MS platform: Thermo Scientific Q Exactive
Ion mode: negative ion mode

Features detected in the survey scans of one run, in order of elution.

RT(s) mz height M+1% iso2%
164 396.348 7.2e4 - -
164 74.032 5.7e4 - -
165 167.038 2.4e5 - -
165 171.066 1.0e5 - -
165 327.057 1.0e5 - -
165 111.009 9.6e4 - -
165 136.991 9.0e4 - -
165 287.150 8.4e4 - -
165 130.095 7.9e4 - -
165 191.119 7.7e4 - -
165 99.926 7.5e4 - -
165 255.124 6.5e4 - -
165 112.004 6.3e4 - -
165 283.111 5.8e4 - -
165 167.071 5.8e4 - -
165 123.056 1.5e5 - -
165 189.140 1.1e5 - -
165 513.262 1.0e5 - -
165 213.015 8.8e4 - -
165 107.044 7.9e4 - -
165 95.952 7.0e4 - -
165 234.098 6.6e4 - -
165 143.991 6.5e4 - -
165 76.970 4.3e5 - -
165 389.530 4.3e5 - -
165 494.333 2.6e5 35 -
165 82.030 2.0e5 - -
165 226.061 1.5e5 - -
165 137.024 1.5e5 - -
165 94.030 1.4e5 - -
165 385.093 1.2e5 - -
165 96.960 1.1e5 - -
165 116.035 8.7e4 - -
165 74.024 7.9e4 - -
165 80.894 7.0e4 - -
165 299.201 7.0e4 - -
165 100.040 7.0e4 - -
165 150.067 6.5e4 - -
165 78.896 6.4e4 - -
165 162.960 6.1e4 - -
165 173.045 6.1e4 - -
165 347.038 6.1e4 - -
165 98.025 4.1e5 - -
165 95.980 3.6e5 - -
165 405.286 2.9e5 29 -
165 166.040 2.5e5 - -
165 215.165 1.9e5 - -
165 71.013 1.7e5 - -
165 141.914 1.2e5 - -
165 117.929 1.1e5 - -
165 154.947 1.0e5 - -
165 192.066 9.8e4 - -
165 139.051 7.2e4 - -
165 180.827 7.2e4 - -
165 147.045 7.0e4 - -
165 145.041 6.5e4 - -
165 169.050 6.3e4 - -
165 408.260 6.1e4 - -
165 118.911 5.7e4 - -
166 237.077 3.8e5 - -
166 100.946 1.5e5 - -
166 511.263 1.1e5 - -
166 176.983 9.7e4 - -
166 345.191 8.2e4 - -
166 112.040 8.0e4 - -
166 184.823 7.8e4 - -
166 299.074 5.8e4 - -
166 88.004 1.1e5 - -
166 170.082 9.4e4 - -
166 260.034 8.7e4 - -
166 197.082 5.9e4 - -
166 461.311 2.1e5 34 -
166 143.912 1.2e5 - -
166 133.077 9.2e4 - -
166 266.079 8.2e4 - -
166 464.286 7.0e4 - -
166 308.001 6.6e4 - -
166 489.213 6.1e4 - -
167 150.002 1.5e5 - -
167 183.004 9.8e4 - -
167 114.926 9.5e4 - -
167 95.010 6.7e4 - -
167 231.943 9.0e4 - -
167 449.311 6.6e4 - -
167 241.039 1.4e5 - -
167 113.024 1.3e5 - -
167 123.020 5.7e4 - -
167 190.016 5.7e4 - -
168 254.882 1.6e5 - -
168 439.282 1.3e5 - -
168 158.956 6.1e4 - -
168 483.232 2.2e5 27 100
168 96.009 2.0e5 - -
168 107.036 1.8e5 - -
168 120.057 1.5e5 - -
168 252.884 1.5e5 - -
168 125.036 1.1e5 - -
168 96.985 7.7e4 - -
168 130.041 7.3e4 - -
168 405.312 7.0e4 - -
168 425.287 6.8e4 - -
168 110.025 6.5e4 - -
168 120.035 6.0e4 - -
168 123.989 7.6e4 - -
168 134.025 6.7e4 - -
168 236.953 6.4e4 - -
168 265.148 5.8e4 - -
169 81.046 3.4e5 - -
169 145.971 7.2e4 - -
169 232.069 5.7e4 - -
169 146.025 2.7e5 - -
169 157.087 2.0e5 - -
169 141.020 1.5e5 - -
169 196.994 1.2e5 - -
169 183.102 1.1e5 - -
169 346.259 6.1e4 - -
169 222.098 6.0e4 - -
169 171.102 4.0e5 11 -
169 172.958 3.2e5 - -
169 181.009 8.0e4 - -
169 380.032 6.9e4 - -
169 245.103 6.6e4 - -
169 94.950 6.3e4 - -
169 126.056 6.2e4 - -
169 127.015 5.8e4 - -
170 108.046 5.7e4 - -
170 99.045 1.0e5 - -
170 278.000 7.9e4 - -
170 93.009 6.9e4 - -
170 136.052 6.5e4 - -
170 122.036 6.3e4 - -
170 221.129 6.2e4 - -
170 178.844 1.5e5 - -
170 134.973 8.7e4 - -
170 389.052 8.5e4 - -
170 392.033 7.1e4 - -
170 201.149 6.6e4 - -
170 87.020 6.6e4 - -
171 101.981 2.1e5 - -
171 299.026 1.3e5 - -
171 287.223 9.9e4 - -
171 159.009 7.9e4 - -
171 226.029 6.5e4 - -
171 235.953 2.4e5 - -
171 166.062 1.8e5 - -
171 180.842 1.2e5 - -
171 217.181 8.5e4 - -
171 305.160 6.6e4 - -
171 319.140 6.1e4 - -
172 96.977 2.8e5 - -
172 194.906 1.8e5 - -
172 194.057 1.6e5 - -
172 209.045 9.3e4 - -
172 241.108 8.4e4 - -
172 363.203 7.8e4 - -
172 200.050 6.9e4 - -
172 277.202 6.2e4 - -
172 159.066 1.6e5 - -
173 138.875 2.2e5 - -
173 74.962 1.7e5 - -
173 209.949 8.0e4 - -
173 118.952 6.6e4 - -
173 361.165 5.9e4 - -
173 136.877 2.1e5 - -
173 121.944 1.8e5 - -
173 97.066 8.4e4 - -
173 140.872 7.3e4 - -
173 250.981 6.9e4 - -
173 172.098 6.1e4 - -
173 297.154 5.8e4 - -
173 365.015 5.8e4 - -
173 132.900 2.2e5 - -
173 330.919 2.2e5 30 41
173 137.892 1.7e5 - -
173 124.984 1.2e5 - -
173 319.027 1.2e5 - -
173 338.012 1.2e5 - -
173 152.884 9.4e4 - -
173 312.908 8.8e4 - -
173 283.051 7.4e4 - -
174 449.173 3.5e5 24 -
174 368.247 1.2e5 - -
174 97.965 1.2e5 - -
174 116.004 1.0e5 - -
174 144.035 6.3e4 - -
174 118.001 5.9e4 - -
174 224.007 7.1e4 - -
174 170.051 6.6e4 - -
174 245.139 6.4e4 - -
175 451.170 1.0e5 - -
175 330.481 2.8e5 - -
176 123.949 3.8e5 - -
176 357.981 1.3e5 - -
176 241.030 9.6e4 - -
176 382.486 7.7e4 - -
176 383.485 6.5e4 - -
176 596.495 5.9e4 - -
176 328.484 3.5e5 - -
176 354.986 3.2e5 - -
176 305.977 2.4e5 - -
176 355.984 2.3e5 - -
176 409.986 2.1e5 - -
176 106.923 2.0e5 - -
176 435.202 1.4e5 27 -
176 411.158 1.3e5 - -
176 352.989 1.1e5 - -
176 332.478 9.2e4 - -
176 178.949 8.9e4 - -
176 353.987 8.8e4 - -
176 491.488 7.9e4 52 -
176 488.492 6.4e4 - -
176 595.497 6.1e4 - -
176 384.483 5.8e4 - -
176 250.976 4.0e5 - -
176 246.982 3.8e5 - -
176 329.483 3.7e5 - -
176 199.970 2.8e5 - -
176 515.992 2.2e5 31 84
176 466.983 2.1e5 - -
176 331.480 1.9e5 - -
176 327.486 1.7e5 - -
176 358.980 1.6e5 - -
176 458.995 1.5e5 - -
176 252.973 1.4e5 - -
176 489.491 1.2e5 - -
176 519.986 9.2e4 - -
176 303.013 9.1e4 - -
176 622.997 6.7e4 - -
176 436.488 6.7e4 - -
176 621.999 6.6e4 - -
177 460.992 4.6e5 20 -
177 125.946 3.6e5 - -
177 356.983 3.5e5 - -
177 74.940 3.3e5 - -
177 108.920 2.1e5 - -
177 407.989 1.5e5 - -
177 411.983 1.4e5 - -
177 127.943 1.2e5 - -
177 490.489 8.8e4 - -
177 468.980 7.8e4 - -
177 623.996 7.8e4 - -
177 408.987 6.6e4 - -
177 597.494 6.1e4 - -
177 299.985 3.2e5 - -
177 200.931 2.1e5 - -
177 513.995 1.5e5 29 -
177 202.928 1.1e5 - -
177 91.967 1.1e5 - -
177 381.487 6.7e4 - -
177 405.992 5.8e4 - -
177 306.938 6.7e4 - -
178 239.032 7.8e4 - -
178 110.917 7.5e4 - -
178 176.952 6.9e4 - -
178 198.934 1.6e5 - -
186 96.922 4.3e5 - -
186 118.970 1.6e5 - -
189 151.061 8.2e4 - -
189 142.051 5.8e4 - -
190 94.972 8.2e4 - -
191 116.973 4.9e5 - -
191 135.051 1.1e5 - -
191 211.946 7.8e4 - -
191 217.003 6.4e4 - -
191 169.017 1.6e5 - -
191 98.974 5.7e4 - -
192 198.954 1.3e5 - -
192 122.025 1.1e5 - -
192 102.056 6.5e4 - -
192 258.921 1.2e5 - -
192 329.922 1.2e5 - -
192 252.941 1.1e5 - -
192 183.931 9.1e4 - -
192 113.025 8.3e4 - -
192 201.025 6.8e4 - -
192 258.055 1.2e5 - -
192 123.902 7.4e4 - -
193 116.072 7.1e4 - -
193 330.919 4.7e5 - -
193 101.024 2.9e5 - -
193 220.971 1.6e5 - -
194 153.869 1.2e5 - -
194 266.804 1.1e5 - -
194 275.981 7.9e4 - -
194 294.032 7.1e4 - -
194 235.953 7.1e4 - -
194 184.927 3.6e5 - -
194 157.908 3.3e5 - -
194 146.966 3.0e5 - -
194 162.842 2.7e5 - -
194 159.905 7.9e4 - -
194 515.102 3.5e5 20 -
194 128.892 8.2e4 - -
194 314.905 7.3e4 - -
195 224.068 3.8e5 11 -
195 119.947 3.8e5 - -
195 332.916 2.2e5 - -
195 331.919 1.2e5 - -
195 256.040 1.1e5 - -
195 260.044 8.2e4 - -
195 180.078 6.4e4 - -
195 277.978 6.3e4 - -
195 155.911 4.4e5 17 -
195 164.839 2.5e5 - -
195 268.801 1.9e5 - -
195 121.944 1.3e5 - -
195 166.835 1.2e5 - -
195 270.798 1.2e5 - -
195 214.988 8.6e4 - -
195 272.035 7.5e4 - -
195 222.968 7.0e4 - -
195 225.026 6.8e4 - -
196 210.931 4.5e5 - -
196 172.958 1.3e5 - -
196 305.056 1.0e5 - -
196 276.931 9.9e4 - -
196 341.033 8.4e4 - -
196 154.881 8.3e4 - -
196 300.968 7.3e4 - -
196 261.055 6.0e4 - -
196 286.912 6.0e4 - -
196 108.996 2.1e5 - -
196 97.973 8.5e4 - -
196 155.866 7.7e4 - -
196 212.839 7.0e4 - -
196 97.001 6.0e4 - -
196 132.954 3.0e5 - -
196 113.022 1.3e5 - -
196 209.934 1.1e5 - -
196 252.979 7.7e4 - -
196 157.976 7.2e4 - -
196 118.952 6.8e4 - -
197 99.006 3.2e5 - -
197 152.884 2.1e5 - -
197 156.991 3.8e5 - -
197 150.887 2.2e5 - -
197 312.908 1.7e5 - -
197 210.842 1.3e5 - -
197 142.996 7.5e4 - -
197 326.759 6.3e4 - -
197 276.978 2.9e5 - -
197 250.981 2.0e5 - -
197 200.023 6.8e4 - -
197 97.000 6.3e4 - -
198 74.962 1.4e5 - -
199 278.975 1.2e5 - -
201 96.939 5.8e4 - -
202 158.847 1.4e5 - -
202 122.025 9.2e4 - -
202 128.999 1.4e5 - -
202 273.066 6.5e4 - -
204 201.802 1.7e5 - -
204 193.815 1.0e5 - -
209 125.946 6.8e4 - -
209 99.973 1.2e5 - -
209 101.970 8.3e4 - -
210 195.976 3.2e5 - -
210 193.979 2.5e5 - -
210 197.973 1.6e5 - -
210 142.973 4.0e5 - -
210 140.976 3.5e5 - -
210 144.970 1.3e5 - -
210 119.980 1.3e5 - -
210 123.949 7.4e4 - -
211 117.983 1.8e5 - -
212 154.994 6.7e4 - -
213 130.996 9.7e4 - -
213 114.984 7.4e4 - -
214 114.896 6.5e4 - -
214 293.176 2.9e5 16 -
214 138.875 1.3e5 - -
214 140.919 1.2e5 - -
214 329.152 9.9e4 22 40
214 200.174 6.6e4 - -
215 142.917 1.4e5 - -
215 136.877 1.1e5 - -
215 341.181 8.0e4 - -
216 194.906 1.1e5 - -
216 122.025 1.0e5 - -
218 297.155 7.4e4 - -
218 114.926 6.4e4 - -
218 76.970 2.1e5 - -
219 113.025 6.9e4 - -
220 96.960 8.3e4 - -
222 122.025 1.1e5 - -
223 308.002 1.1e5 - -
223 91.030 1.3e5 - -
223 100.946 1.2e5 - -
223 121.944 1.1e5 - -
223 132.057 9.8e4 - -
223 95.952 8.1e4 - -
223 219.175 7.9e4 - -
223 241.046 6.5e4 - -
224 119.976 3.2e5 - -
225 98.949 3.6e5 - -
225 146.966 2.6e5 - -
225 123.056 1.0e5 - -
225 122.036 6.0e4 - -
225 165.041 1.2e5 - -
226 118.030 7.6e4 - -
